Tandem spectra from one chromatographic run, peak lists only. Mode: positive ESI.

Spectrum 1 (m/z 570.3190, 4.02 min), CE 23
m=570.317 i=202
m=521.045 i=111
m=509.199 i=246
m=371.228 i=171
m=301.095 i=109
m=292.342 i=122
m=228.970 i=120
m=202.089 i=239
m=184.073 i=999
m=167.980 i=129
m=141.912 i=126
m=138.868 i=120
m=127.104 i=102
m=123.941 i=108

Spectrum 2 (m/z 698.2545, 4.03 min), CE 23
m=347.843 i=699
m=308.038 i=705
m=292.042 i=637
m=259.110 i=619
m=235.163 i=710
m=228.964 i=999
m=209.243 i=766
m=73.960 i=719

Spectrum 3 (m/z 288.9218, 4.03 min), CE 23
m=256.264 i=999
m=249.935 i=509
m=228.964 i=981
m=175.226 i=446
m=169.851 i=529
m=135.989 i=472
m=103.990 i=438
m=90.977 i=523
m=54.940 i=468

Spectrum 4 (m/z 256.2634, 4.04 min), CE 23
m=256.263 i=999

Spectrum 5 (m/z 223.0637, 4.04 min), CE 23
m=223.064 i=999
m=204.799 i=129
m=203.085 i=523
m=107.070 i=95

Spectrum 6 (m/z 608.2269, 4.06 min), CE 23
m=562.220 i=457
m=547.173 i=999
m=488.188 i=300
m=362.726 i=164
m=269.869 i=217
m=127.112 i=163
m=114.853 i=163
m=100.091 i=157
m=69.065 i=176

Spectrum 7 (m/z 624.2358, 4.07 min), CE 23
m=493.926 i=541
m=264.894 i=584
m=228.966 i=999
m=74.032 i=492

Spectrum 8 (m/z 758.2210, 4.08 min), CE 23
m=758.221 i=104
m=742.797 i=40
m=542.423 i=47
m=503.108 i=568
m=461.527 i=39
m=429.088 i=584
m=415.036 i=395
m=372.356 i=47
m=359.029 i=442
m=355.069 i=500
m=341.018 i=125
m=323.186 i=40
m=299.062 i=999
m=295.103 i=75
m=281.051 i=330
m=278.981 i=41
m=254.973 i=39
m=239.095 i=190
m=228.968 i=55
m=225.044 i=56
m=221.085 i=155
m=214.804 i=46
m=202.089 i=73
m=167.056 i=74
m=149.045 i=80
m=80.948 i=55

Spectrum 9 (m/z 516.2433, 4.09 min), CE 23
m=516.244 i=999
m=477.652 i=74
m=457.231 i=120
m=228.972 i=87
m=196.145 i=65
m=96.937 i=64
m=82.050 i=67

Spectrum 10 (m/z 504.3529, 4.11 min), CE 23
m=468.182 i=506
m=419.474 i=561
m=299.062 i=700
m=228.970 i=882
m=201.850 i=492
m=149.044 i=999
m=130.886 i=502
m=128.076 i=579
m=122.122 i=470
m=62.043 i=553

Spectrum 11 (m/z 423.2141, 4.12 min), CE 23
m=423.213 i=999
m=228.961 i=57
m=202.089 i=67
m=147.034 i=33
m=56.026 i=36

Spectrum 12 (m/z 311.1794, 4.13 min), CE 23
m=298.971 i=861
m=275.276 i=999
m=267.809 i=898
m=84.914 i=741
m=81.984 i=719

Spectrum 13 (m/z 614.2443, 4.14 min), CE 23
m=546.256 i=999
m=228.963 i=280
m=107.952 i=171
m=93.897 i=156

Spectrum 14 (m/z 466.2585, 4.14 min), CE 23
m=372.125 i=999
m=233.021 i=721
m=228.964 i=788
m=166.880 i=750
m=102.136 i=741
m=89.890 i=767

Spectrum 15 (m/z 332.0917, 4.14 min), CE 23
m=332.092 i=999
m=287.877 i=38
m=203.083 i=51
m=202.078 i=253
m=130.897 i=42
m=110.909 i=39

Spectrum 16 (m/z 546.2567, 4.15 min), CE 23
m=546.256 i=999
m=529.372 i=11
m=503.217 i=16
m=485.204 i=40
m=485.166 i=8
m=477.791 i=8
m=440.037 i=8
m=318.892 i=7
m=202.078 i=59
m=185.078 i=11
m=184.074 i=46
m=167.980 i=21
m=102.950 i=7
m=101.972 i=7

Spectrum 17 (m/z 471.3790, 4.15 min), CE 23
m=353.922 i=148
m=238.163 i=151
m=228.971 i=161
m=228.958 i=136
m=202.078 i=999
m=182.062 i=137
m=102.121 i=132
m=97.863 i=125
m=71.071 i=130
m=59.018 i=139

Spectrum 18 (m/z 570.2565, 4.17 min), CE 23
m=570.256 i=999
m=522.585 i=16
m=509.206 i=42
m=392.329 i=15
m=371.228 i=21
m=368.845 i=15
m=292.824 i=17
m=250.896 i=14
m=228.963 i=22
m=202.078 i=95
m=184.073 i=107
m=182.995 i=14
m=167.979 i=27
m=161.013 i=13
m=133.086 i=18
m=77.072 i=13
m=69.084 i=16

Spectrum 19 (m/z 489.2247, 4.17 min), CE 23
m=489.225 i=999
m=448.938 i=32
m=294.204 i=31
m=258.165 i=32
m=256.739 i=28
m=211.806 i=32
m=203.083 i=26
m=202.078 i=185

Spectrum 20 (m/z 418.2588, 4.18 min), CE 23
m=406.330 i=149
m=228.969 i=451
m=202.078 i=999
m=67.897 i=146

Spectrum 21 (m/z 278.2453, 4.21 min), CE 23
m=278.245 i=999
m=228.839 i=152
m=183.109 i=160
m=79.001 i=153

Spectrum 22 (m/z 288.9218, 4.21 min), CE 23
m=256.264 i=999
m=228.961 i=736
m=152.047 i=520
m=147.037 i=447
m=119.073 i=448
m=92.890 i=448
m=56.999 i=472

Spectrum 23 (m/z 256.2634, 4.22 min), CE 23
m=256.263 i=999

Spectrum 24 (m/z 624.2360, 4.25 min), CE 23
m=310.964 i=514
m=228.962 i=999
m=202.089 i=934
m=184.074 i=671
m=74.099 i=500
m=70.884 i=482

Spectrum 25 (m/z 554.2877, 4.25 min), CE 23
m=515.120 i=75
m=413.268 i=999
m=383.301 i=83
m=270.817 i=77
m=220.942 i=73
m=177.835 i=69
m=164.009 i=89

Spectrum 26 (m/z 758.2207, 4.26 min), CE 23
m=758.217 i=60
m=558.635 i=39
m=503.107 i=490
m=463.528 i=37
m=429.089 i=628
m=415.036 i=390
m=387.816 i=40
m=368.005 i=41
m=359.029 i=276
m=355.070 i=341
m=347.040 i=43
m=341.018 i=120
m=299.061 i=999
m=295.103 i=62
m=281.052 i=272
m=239.095 i=146
m=228.966 i=98
m=225.043 i=95
m=221.085 i=125
m=185.157 i=44
m=176.855 i=45
m=167.056 i=72
m=149.045 i=124
m=80.948 i=61
m=79.900 i=44

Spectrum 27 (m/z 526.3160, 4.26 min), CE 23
m=483.239 i=89
m=385.274 i=999
m=327.202 i=47
m=164.008 i=40

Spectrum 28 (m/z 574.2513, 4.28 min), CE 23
m=574.250 i=999
m=528.243 i=119
m=463.222 i=77
m=228.965 i=51
m=185.077 i=27
m=184.074 i=113
m=168.126 i=23
m=167.980 i=29
m=111.058 i=21

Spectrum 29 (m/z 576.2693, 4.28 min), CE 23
m=576.267 i=722
m=554.884 i=87
m=533.227 i=999
m=487.222 i=106
m=435.251 i=421
m=413.268 i=133
m=263.951 i=80
m=220.094 i=95
m=186.080 i=80
m=164.009 i=350

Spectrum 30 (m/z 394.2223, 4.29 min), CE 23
m=348.337 i=739
m=255.907 i=635
m=228.970 i=999
m=182.931 i=681
m=180.996 i=823

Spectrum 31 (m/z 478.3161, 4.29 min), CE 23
m=440.405 i=986
m=226.141 i=999
m=222.168 i=899
m=66.988 i=903

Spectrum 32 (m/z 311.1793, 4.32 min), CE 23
m=281.783 i=429
m=256.904 i=604
m=228.965 i=830
m=202.089 i=999

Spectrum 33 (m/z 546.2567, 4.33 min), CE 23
m=546.256 i=999
m=511.408 i=8
m=485.202 i=38
m=472.206 i=11
m=360.439 i=7
m=226.061 i=7
m=205.771 i=7
m=185.076 i=12
m=184.073 i=106
m=167.980 i=26
m=165.143 i=8
m=162.126 i=7
m=138.878 i=8
m=127.075 i=7
m=69.041 i=8

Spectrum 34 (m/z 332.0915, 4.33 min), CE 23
m=332.091 i=999
m=196.824 i=16
m=125.124 i=12
m=123.979 i=13
m=87.936 i=12

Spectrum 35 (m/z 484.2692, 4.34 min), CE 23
m=484.276 i=999
m=228.972 i=98
m=228.959 i=108
m=158.068 i=85
m=122.842 i=86
m=118.033 i=97
m=92.075 i=97
m=62.052 i=90
m=60.052 i=92
m=53.012 i=96

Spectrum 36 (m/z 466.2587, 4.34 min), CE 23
m=325.274 i=766
m=311.227 i=448
m=228.968 i=999
m=202.089 i=713
m=173.124 i=510
m=138.163 i=429
m=106.850 i=410

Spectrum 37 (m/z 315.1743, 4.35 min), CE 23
m=289.968 i=450
m=257.226 i=504
m=228.962 i=687
m=205.992 i=435
m=202.089 i=999
m=175.139 i=446
m=125.827 i=419
m=125.052 i=399
m=117.003 i=465
m=77.111 i=468
m=70.905 i=536

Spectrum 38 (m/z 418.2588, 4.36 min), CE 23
m=228.966 i=999
m=140.151 i=410
m=109.947 i=402
m=77.015 i=434

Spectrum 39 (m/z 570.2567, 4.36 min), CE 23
m=570.256 i=999
m=542.007 i=20
m=510.363 i=22
m=509.202 i=52
m=463.048 i=21
m=427.696 i=22
m=371.227 i=46
m=228.970 i=29
m=184.073 i=530
m=177.112 i=29
m=167.980 i=34
m=133.086 i=37

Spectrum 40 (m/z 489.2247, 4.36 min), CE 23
m=489.225 i=999
m=446.239 i=40
m=355.265 i=21
m=175.965 i=25
m=94.986 i=26
m=88.978 i=25
m=61.090 i=24

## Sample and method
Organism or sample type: Homo sapiens
Mass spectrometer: Thermo Orbitrap Exploris 240
This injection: strain: HFF-hTERT fibroblasts; time: 24 hours post infection; treatment: mock infection; material: cultured fibroblast cells; chromatography: Reversed phase; Phenomenex Kinetex C18 (100 x 2.1mm,2.6um)
Title: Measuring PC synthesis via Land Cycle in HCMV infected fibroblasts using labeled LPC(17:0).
